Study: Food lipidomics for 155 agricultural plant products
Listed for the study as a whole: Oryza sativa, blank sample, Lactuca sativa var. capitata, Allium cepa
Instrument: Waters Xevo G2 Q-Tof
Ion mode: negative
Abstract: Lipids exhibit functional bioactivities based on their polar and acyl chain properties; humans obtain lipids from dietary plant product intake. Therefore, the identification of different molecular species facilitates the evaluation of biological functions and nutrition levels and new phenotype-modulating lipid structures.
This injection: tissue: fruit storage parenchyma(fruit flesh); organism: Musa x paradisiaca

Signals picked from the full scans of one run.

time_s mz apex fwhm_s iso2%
148 225.795 2.0e2 2 -
148 144.881 6.0e2 3 -
148 162.842 3.8e2 3 -
148 324.715 2.5e2 3 -
149 142.885 2.6e2 3 -
149 120.055 2.0e2 4 -
150 187.864 3.7e2 2 -
150 144.921 2.3e2 2 -
150 322.715 3.8e2 1 -
150 610.372 2.8e2 2 -
150 382.139 2.1e2 2 -
150 261.894 6.0e2 3 -
151 220.850 2.5e2 3 -
151 130.043 2.0e2 2 -
151 223.841 5.0e2 2 -
151 200.857 3.1e2 2 -
151 134.896 2.9e2 4 -
151 210.952 2.6e2 1 -
151 134.032 2.4e2 3 -
152 261.890 4.4e2 2 -
152 263.894 4.1e2 1 -
152 320.714 4.5e2 3 -
152 142.882 2.8e2 2 -
152 297.868 2.2e2 4 -
153 121.035 2.3e2 2 -
153 134.038 2.1e2 4 -
153 297.873 4.5e2 2 -
153 259.821 4.5e2 2 -
153 200.855 2.1e2 1 -
154 109.041 6.5e2 6 -
154 133.013 3.6e2 3 -
154 324.711 3.3e2 1 -
154 177.905 2.6e2 2 -
154 223.844 4.2e2 4 -
154 199.806 5.8e2 3 -
155 255.820 5.8e2 4 -
155 134.035 2.1e2 3 -
155 201.805 2.6e2 4 -
155 324.715 3.2e2 2 -
156 144.881 3.4e2 3 -
156 169.877 2.4e2 2 -
156 159.976 2.0e2 2 -
156 320.720 5.2e2 5 -
156 671.470 4.1e2 7 -
157 107.022 3.2e2 2 -
157 101.940 2.0e2 2 -
157 142.884 3.4e2 4 -
157 303.939 2.0e2 2 -
157 263.894 3.5e2 2 -
157 220.852 2.3e2 2 -
158 121.042 2.6e2 5 -
158 259.817 2.4e2 4 -
158 160.839 6.1e2 2 -
158 297.871 3.4e2 3 -
158 106.040 4.5e2 1 -
158 324.717 4.0e2 3 -
158 136.051 3.3e2 3 -
158 162.839 2.5e2 2 -
159 322.714 6.9e2 1 -
159 116.929 4.2e2 3 -
159 177.914 3.6e2 1 -
159 255.819 7.1e2 3 -
160 118.925 3.6e2 4 -
160 122.035 2.8e2 3 -
161 162.841 4.0e2 3 -
161 121.040 2.5e2 4 -
161 160.842 3.5e2 3 -
161 425.167 2.4e2 4 -
162 141.869 3.4e2 4 -
162 133.015 3.6e2 5 -
162 297.872 2.7e2 2 -
163 502.081 2.7e2 2 -
163 201.802 2.0e2 5 -
163 199.854 2.3e2 3 -
163 122.039 2.0e2 2 -
163 261.892 3.5e2 3 -
163 144.887 2.9e2 3 -
164 191.021 2.9e2 4 -
164 297.868 3.9e2 2 -
164 263.888 2.9e2 2 -
164 144.921 2.4e2 3 -
164 318.718 2.8e2 2 -
165 119.027 6.0e2 2 -
165 671.475 3.8e2 2 -
165 130.041 2.3e2 3 -
165 299.866 4.3e2 2 -
165 322.712 5.5e2 4 -
165 101.933 5.5e2 2 -
165 142.884 3.7e2 4 -
165 465.301 2.5e2 2 -
166 297.871 5.3e2 2 -
166 303.941 3.3e2 3 -
166 357.884 2.0e2 2 -
166 116.924 6.1e2 2 -
167 320.718 5.3e2 4 -
167 134.895 3.2e2 1 -
167 122.035 2.8e2 2 -
167 322.717 5.5e2 6 -
168 160.844 4.7e2 6 -
168 144.923 3.9e2 2 -
168 142.880 3.0e2 7 -
168 255.826 4.1e2 2 -
168 324.711 2.9e2 7 -
169 136.053 5.7e2 1 -
169 222.837 5.3e2 2 -
169 297.869 4.8e2 2 -
169 697.486 2.3e2 2 -
170 223.847 3.8e2 1 -
171 200.859 4.4e2 2 -
171 136.049 3.7e2 1 -
171 133.009 2.4e2 2 -
171 106.042 2.2e2 1 -
171 162.839 3.6e2 3 -
172 199.805 5.4e2 5 -
172 144.881 4.3e2 11 -
172 107.024 3.8e2 1 -
172 669.448 2.1e2 7 -
172 123.056 2.2e2 5 -
172 146.966 1.9e2 3 -
173 595.406 4.9e2 2 -
173 376.129 3.0e2 3 -
174 357.177 4.1e2 2 -
174 101.934 2.4e2 4 -
174 374.131 7.0e2 3 -
174 594.402 2.7e2 3 -
174 375.141 2.4e2 3 -
175 134.893 4.1e2 1 -
175 133.016 3.9e2 2 -
175 136.053 2.0e2 3 -
175 259.816 2.5e2 2 -
175 320.718 4.6e2 3 -
175 144.924 3.6e2 1 -
176 319.767 5.8e2 2 -
176 355.156 4.7e2 1 -
176 257.822 7.2e2 2 -
176 148.051 2.5e2 2 -
176 847.503 3.9e2 3 -
176 146.877 2.5e2 2 -
176 109.042 7.2e2 9 -
176 182.839 3.2e2 2 -
177 102.931 3.8e2 2 -
177 107.026 2.7e2 4 -
178 142.882 3.0e2 3 -
178 410.175 4.6e2 1 -
178 225.802 3.2e2 2 -
179 607.406 3.7e2 3 -
179 383.184 3.0e2 2 -
179 320.718 4.3e2 2 -
179 133.021 6.2e2 1 -
179 318.714 3.7e2 2 -
179 324.711 2.7e2 3 -
179 299.204 4.3e2 2 -
179 121.040 2.9e2 3 -
180 410.181 5.3e2 2 -
180 191.016 2.4e2 2 -
180 595.379 5.9e2 3 -
180 442.086 3.8e2 1 -
180 671.461 3.2e2 3 -
180 261.778 2.1e2 2 -
181 107.026 3.8e2 3 -
181 257.819 6.4e2 6 -
181 261.887 4.6e2 3 -
181 695.461 2.7e2 3 -
182 159.974 2.9e2 4 -
182 142.884 2.4e2 3 -
182 133.014 4.6e2 1 -
182 263.891 3.5e2 2 -
182 148.054 2.5e2 2 -
183 299.869 3.2e2 2 -
183 134.896 2.9e2 2 -
183 187.861 2.8e2 2 -
183 299.206 2.7e2 4 -
183 162.842 2.2e2 1 -
184 297.865 4.9e2 2 -
184 101.934 2.0e2 2 -
184 220.844 2.0e2 2 -
184 160.841 6.0e2 2 -
184 299.860 2.4e2 3 -
185 263.888 3.1e2 2 -
185 257.823 6.9e2 2 -
185 223.841 3.4e2 3 -
185 130.040 2.1e2 2 -
185 259.817 4.9e2 2 -
185 320.720 4.4e2 4 -
186 261.892 4.4e2 5 -
186 673.487 2.2e2 1 -
186 255.824 5.2e2 3 -
186 162.838 3.5e2 3 -
187 673.471 3.4e2 2 -
187 133.041 2.7e2 4 -
187 188.856 3.3e2 1 -
188 255.819 6.9e2 2 -
188 669.459 2.7e2 5 -
188 299.201 3.6e2 2 -
188 324.712 3.0e2 3 -
188 159.978 2.9e2 2 -
188 303.939 2.4e2 4 -
188 299.868 2.3e2 3 -
189 133.016 3.5e2 2 -
189 164.835 2.5e2 2 -
189 594.417 4.5e2 3 -
189 697.490 2.6e2 7 -
190 162.839 3.8e2 4 -
190 736.251 2.1e2 3 -
191 636.403 3.2e2 2 -
191 146.878 2.6e2 4 -
192 261.891 3.8e2 4 -
192 728.490 2.6e2 3 -
192 837.481 4.5e2 1 -
192 107.023 3.2e2 3 -
192 159.973 2.3e2 2 -
192 116.932 2.0e2 2 -
193 257.819 7.1e2 3 -
193 200.853 5.9e2 2 -
193 854.483 4.6e2 3 -
193 695.464 4.4e2 1 -
193 838.497 2.9e2 3 -
193 144.921 2.2e2 3 -
193 299.868 1.9e2 2 -
193 182.841 4.9e2 1 -
193 121.040 2.3e2 11 -
194 710.478 3.9e2 2 -
194 160.841 3.3e2 4 -
194 263.886 2.2e2 4 -
194 123.056 2.1e2 3 -
194 148.049 3.1e2 2 -
194 123.059 2.2e2 2 -
194 697.471 2.1e2 7 -
195 144.879 4.2e2 3 -
195 133.018 4.0e2 4 -
195 672.460 2.3e2 2 -
196 322.715 5.6e2 6 -
197 146.964 2.9e2 4 -
197 324.715 2.8e2 3 -
197 536.379 2.7e2 4 -
198 636.422 3.6e2 3 -
198 115.004 2.0e2 3 -
199 671.468 6.7e2 4 -
199 695.471 4.1e2 5 -
199 697.484 2.8e2 6 -
200 255.826 4.6e2 6 -
200 201.794 4.2e2 3 -
200 829.491 3.9e2 4 -
200 318.717 2.6e2 3 -
200 189.859 2.1e2 5 -
200 200.862 5.0e2 2 -
200 794.501 4.4e2 3 -
200 162.842 4.1e2 2 -
200 634.451 3.0e2 3 -
200 136.054 2.7e2 2 -
200 669.446 2.4e2 4 -
200 144.922 2.2e2 4 -
200 322.718 6.6e2 4 -
200 284.263 4.2e2 3 -
200 159.977 3.3e2 1 -
201 199.802 4.5e2 2 -
201 695.463 4.4e2 2 -
201 320.716 2.4e2 2 -
201 106.040 2.4e2 3 -
201 177.902 2.0e2 2 -
201 728.487 4.2e2 4 -
201 707.456 3.4e2 3 -
201 121.037 3.9e2 2 -
201 107.026 3.0e2 3 -
201 123.055 2.2e2 3 -
203 738.270 3.8e2 6 -
203 134.034 3.3e2 2 -
203 669.454 2.3e2 4 -
203 856.509 6.8e2 4 -
203 716.366 5.0e2 2 -
203 636.453 2.7e2 4 -
204 660.456 2.9e2 5 -
205 736.279 3.0e2 5 -
205 1198.885 2.8e2 3 -
206 341.305 4.5e2 3 -
206 116.930 2.1e2 6 -
207 221.845 5.5e2 2 -
207 142.882 4.4e2 2 -
207 695.469 3.9e2 7 -
207 903.463 3.0e2 4 -
207 160.842 2.5e2 4 -
208 286.751 3.6e2 2 -
208 697.485 3.2e2 3 -
208 669.446 2.7e2 1 -
208 297.870 2.6e2 2 -
208 134.038 2.1e2 3 -
208 144.923 3.0e2 2 -
208 200.858 2.4e2 3 -
208 199.853 2.1e2 2 -
208 608.402 3.8e2 2 -
209 257.821 4.5e2 3 -
209 770.506 2.5e2 2 -
209 221.841 5.5e2 2 -
209 261.893 4.6e2 1 -
209 121.038 6.5e2 2 -
209 255.822 3.9e2 3 -
209 767.499 3.3e2 2 -
210 767.470 5.6e2 3 -
210 133.013 5.3e2 2 -
210 101.933 5.2e2 4 -
210 696.471 2.8e2 2 -
210 931.579 5.5e2 4 -
210 706.464 4.2e2 3 -
210 695.480 3.1e2 5 -
210 1095.561 6.9e2 3 -
213 1033.547 5.9e2 4 -
213 934.432 2.4e2 5 -
213 1096.554 2.4e2 5 -
213 842.514 6.7e2 5 -
213 717.470 5.1e2 3 -
213 320.719 4.1e2 9 -
213 797.533 3.3e2 6 -
214 299.210 4.8e2 4 -
214 820.518 4.8e2 3 -
214 969.587 3.2e2 3 -
215 794.502 6.6e2 6 -
215 111.009 2.2e2 3 -
215 106.040 2.2e2 11 -
216 839.523 7.3e2 7 -
216 107.026 3.3e2 5 -
218 812.508 6.5e2 8 -
218 948.557 2.9e2 7 -
218 322.716 2.5e2 16 -
219 695.468 5.7e2 8 -
219 694.475 3.0e2 6 -
220 195.814 5.6e2 5 -
220 669.450 4.2e2 10 -
220 115.001 2.4e2 6 -
221 756.482 5.9e2 7 -
221 820.518 4.8e2 4 -
222 845.525 4.2e2 5 -
222 769.501 3.5e2 3 -
222 485.278 2.5e2 8 -
223 933.451 5.9e2 3 -
223 1097.567 5.1e2 4 -
223 1036.566 3.7e2 5 -
223 935.436 3.2e2 3 -
223 142.884 2.0e2 8 -
224 672.461 2.3e2 11 -
225 195.813 4.4e2 9 -
225 860.548 4.2e2 7 -
225 800.543 2.2e2 9 -
225 673.494 2.2e2 5 -
226 197.808 4.0e2 4 -
227 841.534 5.6e2 7 -
227 121.042 5.1e2 8 -
227 758.500 4.1e2 5 -
227 842.565 2.4e2 13 -
227 838.542 5.7e2 7 -
227 572.436 4.9e2 6 -
227 101.936 2.4e2 9 -
229 1516.017 4.1e2 6 -
229 1599.058 2.2e2 7 -
230 721.483 4.5e2 4 -
230 708.502 3.8e2 7 -
230 827.537 3.7e2 7 -
232 320.719 3.1e2 18 -
232 111.012 2.1e2 7 -
233 791.537 6.7e2 5 -
233 815.538 3.8e2 8 -
233 159.976 2.7e2 7 -
234 133.016 4.1e2 4 -
235 697.480 4.8e2 6 -
235 191.018 2.8e2 5 -
235 941.613 6.0e2 3 -
235 671.475 4.2e2 8 -
235 1039.585 3.2e2 3 -
235 299.199 3.1e2 15 -
236 659.459 5.5e2 4 -
236 123.059 2.2e2 5 -
237 817.534 6.2e2 13 -
237 852.514 2.9e2 3 -
237 127.049 2.3e2 11 -
239 1557.101 2.3e2 8 -
245 816.531 5.3e2 8 -
245 1014.567 5.1e2 5 -
245 793.540 3.3e2 7 -
246 191.018 2.4e2 9 -
247 778.558 5.6e2 5 -
247 1102.619 3.9e2 4 -
247 134.036 3.9e2 3 -
247 991.622 2.3e2 6 -
248 949.613 7.1e2 4 -
248 322.710 2.0e2 7 -
249 121.039 2.0e2 7 -
249 870.560 4.6e2 5 -
249 672.458 2.8e2 2 -
249 699.494 2.0e2 5 -
250 794.542 5.9e2 7 -
250 726.502 2.5e2 7 -
250 1558.099 2.2e2 13 -
251 109.043 5.5e2 6 -
252 1494.075 5.1e2 3 -
252 952.490 2.9e2 5 -
253 1560.120 5.6e2 9 60
253 782.510 3.6e2 2 -
253 485.290 2.1e2 6 -
254 133.013 5.9e2 3 -
254 916.540 3.8e2 8 -
254 940.617 3.4e2 5 -
